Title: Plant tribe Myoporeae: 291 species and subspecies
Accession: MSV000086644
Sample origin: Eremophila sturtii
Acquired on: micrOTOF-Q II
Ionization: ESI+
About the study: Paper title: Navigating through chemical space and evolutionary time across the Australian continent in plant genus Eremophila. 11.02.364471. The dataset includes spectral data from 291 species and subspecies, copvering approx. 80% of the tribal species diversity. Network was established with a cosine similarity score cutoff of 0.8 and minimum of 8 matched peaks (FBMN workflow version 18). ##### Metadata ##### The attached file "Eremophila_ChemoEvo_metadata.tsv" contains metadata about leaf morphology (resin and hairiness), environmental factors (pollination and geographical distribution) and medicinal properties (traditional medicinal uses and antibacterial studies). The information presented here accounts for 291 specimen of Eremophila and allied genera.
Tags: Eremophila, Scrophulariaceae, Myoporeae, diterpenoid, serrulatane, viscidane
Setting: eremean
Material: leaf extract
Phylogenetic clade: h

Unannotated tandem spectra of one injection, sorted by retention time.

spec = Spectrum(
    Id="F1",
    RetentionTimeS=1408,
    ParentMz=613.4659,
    mz=np.array([95.087, 109.106, 259.210, 261.223, 333.248, 335.256, 336.261, 337.280, 521.481, 595.470]),
    intensity=np.array([350, 204, 206, 388, 448, 1000, 240, 418, 195, 444])
)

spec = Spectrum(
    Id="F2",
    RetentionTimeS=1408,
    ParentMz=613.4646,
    mz=np.array([81.068, 95.084, 135.117, 259.209, 261.225, 264.166, 333.248, 335.259, 337.269, 595.468]),
    intensity=np.array([342, 395, 404, 552, 610, 315, 370, 1000, 379, 279])
)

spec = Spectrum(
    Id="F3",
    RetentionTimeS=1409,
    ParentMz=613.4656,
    mz=np.array([95.084, 109.108, 245.220, 259.205, 261.221, 333.239, 335.259, 337.267, 595.478, 596.471]),
    intensity=np.array([512, 485, 309, 351, 485, 643, 1000, 443, 553, 718])
)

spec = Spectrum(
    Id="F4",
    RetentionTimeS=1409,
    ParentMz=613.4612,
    mz=np.array([109.102, 163.143, 259.205, 261.222, 333.244, 335.259, 336.248, 337.273, 595.484, 596.477]),
    intensity=np.array([449, 498, 922, 600, 674, 980, 424, 927, 1000, 527])
)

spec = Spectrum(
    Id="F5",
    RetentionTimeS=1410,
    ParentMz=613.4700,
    mz=np.array([123.115, 137.136, 259.207, 261.220, 333.254, 335.255, 337.269, 351.303, 595.460, 596.477]),
    intensity=np.array([330, 224, 453, 373, 186, 1000, 357, 243, 559, 301])
)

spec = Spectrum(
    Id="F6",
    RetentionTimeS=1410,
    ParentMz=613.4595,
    mz=np.array([81.072, 123.118, 259.210, 261.217, 323.262, 333.244, 335.254, 336.293, 337.274, 595.470]),
    intensity=np.array([279, 265, 426, 626, 270, 262, 1000, 292, 568, 434])
)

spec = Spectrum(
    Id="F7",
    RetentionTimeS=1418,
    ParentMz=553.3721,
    mz=np.array([95.084, 187.146, 213.126, 215.140, 216.140, 233.154, 234.154, 257.230, 285.219, 303.240]),
    intensity=np.array([77, 119, 100, 341, 96, 1000, 154, 83, 104, 205])
)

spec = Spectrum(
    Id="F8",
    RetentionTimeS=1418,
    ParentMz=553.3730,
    mz=np.array([135.118, 187.146, 215.143, 216.143, 229.198, 233.154, 234.158, 251.156, 257.230, 303.230]),
    intensity=np.array([46, 133, 325, 56, 50, 1000, 185, 47, 62, 121])
)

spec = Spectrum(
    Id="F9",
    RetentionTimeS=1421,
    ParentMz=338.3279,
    mz=np.array([69.070, 71.087, 81.069, 83.085, 95.087, 97.065, 97.101, 100.076, 111.078, 111.117]),
    intensity=np.array([733, 469, 466, 1000, 429, 365, 910, 491, 367, 432])
)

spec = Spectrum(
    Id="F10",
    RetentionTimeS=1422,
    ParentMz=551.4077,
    mz=np.array([95.085, 109.100, 121.102, 135.117, 175.148, 187.147, 201.165, 215.142, 233.155, 303.237]),
    intensity=np.array([151, 165, 238, 196, 244, 252, 155, 357, 1000, 176])
)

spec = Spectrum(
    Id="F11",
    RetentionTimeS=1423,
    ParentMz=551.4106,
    mz=np.array([81.070, 93.069, 95.087, 119.086, 135.116, 173.134, 175.150, 187.146, 215.144, 233.152]),
    intensity=np.array([142, 147, 227, 242, 154, 164, 150, 191, 291, 1000])
)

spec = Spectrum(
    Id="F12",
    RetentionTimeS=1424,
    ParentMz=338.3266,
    mz=np.array([69.069, 71.085, 81.070, 83.086, 95.084, 97.102, 100.076, 111.117, 114.091, 135.115]),
    intensity=np.array([600, 298, 311, 1000, 435, 742, 354, 376, 435, 284])
)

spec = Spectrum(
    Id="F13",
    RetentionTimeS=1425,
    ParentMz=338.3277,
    mz=np.array([69.070, 71.085, 83.085, 85.101, 95.086, 97.064, 97.102, 100.076, 111.117, 114.091]),
    intensity=np.array([720, 327, 1000, 378, 503, 334, 758, 422, 426, 343])
)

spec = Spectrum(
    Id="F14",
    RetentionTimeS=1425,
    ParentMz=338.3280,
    mz=np.array([69.070, 71.085, 81.070, 83.085, 95.085, 97.101, 100.077, 111.116, 114.093, 121.101]),
    intensity=np.array([834, 452, 412, 1000, 521, 806, 381, 372, 488, 330])
)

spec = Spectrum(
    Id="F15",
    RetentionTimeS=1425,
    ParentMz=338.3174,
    mz=np.array([69.068, 71.085, 81.070, 83.086, 95.085, 97.101, 100.077, 111.117, 114.093, 135.116]),
    intensity=np.array([515, 264, 293, 1000, 346, 722, 313, 297, 318, 273])
)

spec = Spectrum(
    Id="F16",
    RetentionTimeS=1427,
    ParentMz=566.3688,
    mz=np.array([145.100, 161.129, 187.146, 197.121, 215.143, 233.156, 334.237, 335.236, 338.257, 476.363]),
    intensity=np.array([91, 72, 172, 74, 139, 788, 1000, 170, 102, 98])
)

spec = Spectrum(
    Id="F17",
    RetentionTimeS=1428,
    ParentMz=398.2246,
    mz=np.array([379.230]),
    intensity=np.array([1000])
)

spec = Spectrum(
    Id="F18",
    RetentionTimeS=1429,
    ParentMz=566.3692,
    mz=np.array([102.090, 145.098, 187.148, 215.146, 233.154, 234.157, 297.212, 334.237, 335.241, 336.240]),
    intensity=np.array([59, 58, 91, 126, 1000, 78, 44, 989, 230, 48])
)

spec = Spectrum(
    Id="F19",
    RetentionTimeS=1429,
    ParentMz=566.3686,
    mz=np.array([102.092, 187.148, 215.148, 233.153, 234.159, 316.229, 334.238, 335.240, 336.234, 338.255]),
    intensity=np.array([42, 49, 56, 656, 146, 42, 1000, 353, 39, 50])
)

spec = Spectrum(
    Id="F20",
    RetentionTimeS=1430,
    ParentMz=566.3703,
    mz=np.array([102.088, 187.154, 215.143, 216.145, 233.154, 234.159, 316.214, 334.236, 335.244]),
    intensity=np.array([56, 43, 105, 40, 738, 83, 44, 1000, 143])
)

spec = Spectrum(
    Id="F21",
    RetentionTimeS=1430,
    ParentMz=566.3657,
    mz=np.array([102.090, 149.127, 187.145, 215.146, 233.155, 234.157, 316.234, 334.236, 335.244, 336.246]),
    intensity=np.array([67, 37, 44, 94, 671, 106, 45, 1000, 204, 60])
)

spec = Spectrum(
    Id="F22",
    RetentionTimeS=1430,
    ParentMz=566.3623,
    mz=np.array([102.092, 145.101, 187.146, 215.144, 233.156, 234.160, 334.237, 335.239, 338.259, 476.373]),
    intensity=np.array([70, 55, 76, 134, 688, 125, 1000, 269, 35, 39])
)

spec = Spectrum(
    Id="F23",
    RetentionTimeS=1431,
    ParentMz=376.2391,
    mz=np.array([209.125, 292.211, 293.194, 294.179, 302.187, 358.230]),
    intensity=np.array([427, 790, 589, 460, 1000, 411])
)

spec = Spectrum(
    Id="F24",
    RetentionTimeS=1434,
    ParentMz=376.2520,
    mz=np.array([209.122, 292.206, 292.249, 293.196, 294.184, 302.182, 358.256, 376.257]),
    intensity=np.array([93, 97, 73, 99, 58, 110, 72, 1000])
)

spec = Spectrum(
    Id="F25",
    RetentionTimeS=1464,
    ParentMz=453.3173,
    mz=np.array([177.120, 187.151, 203.177, 203.253, 204.184, 215.143, 221.188, 222.219, 233.154, 234.158]),
    intensity=np.array([58, 179, 490, 61, 99, 375, 402, 76, 1000, 176])
)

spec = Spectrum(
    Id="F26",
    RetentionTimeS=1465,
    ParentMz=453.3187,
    mz=np.array([109.098, 187.148, 203.181, 204.184, 215.142, 216.152, 221.190, 222.195, 233.155, 234.155]),
    intensity=np.array([72, 190, 464, 161, 256, 72, 440, 107, 1000, 115])
)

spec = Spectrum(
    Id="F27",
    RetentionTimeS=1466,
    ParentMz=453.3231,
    mz=np.array([147.115, 187.146, 201.164, 203.180, 204.192, 215.145, 221.189, 222.188, 233.155, 234.159]),
    intensity=np.array([86, 168, 182, 497, 68, 382, 648, 72, 1000, 257])
)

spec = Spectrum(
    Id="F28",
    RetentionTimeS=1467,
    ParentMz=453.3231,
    mz=np.array([95.085, 145.099, 187.147, 201.163, 203.179, 215.143, 216.147, 221.190, 233.153, 234.154]),
    intensity=np.array([77, 71, 162, 101, 336, 230, 65, 350, 1000, 190])
)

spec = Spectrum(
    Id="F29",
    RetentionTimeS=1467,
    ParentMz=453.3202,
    mz=np.array([109.101, 145.103, 187.149, 201.166, 203.178, 204.183, 215.141, 221.190, 233.153, 234.160]),
    intensity=np.array([79, 77, 124, 122, 352, 77, 350, 438, 1000, 178])
)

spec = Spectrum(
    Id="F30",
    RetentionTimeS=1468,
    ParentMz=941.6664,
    mz=np.array([221.189, 233.154, 234.156, 251.164, 451.322, 452.331, 453.333, 454.343, 455.343, 566.304]),
    intensity=np.array([100, 1000, 200, 231, 119, 100, 754, 224, 50, 56])
)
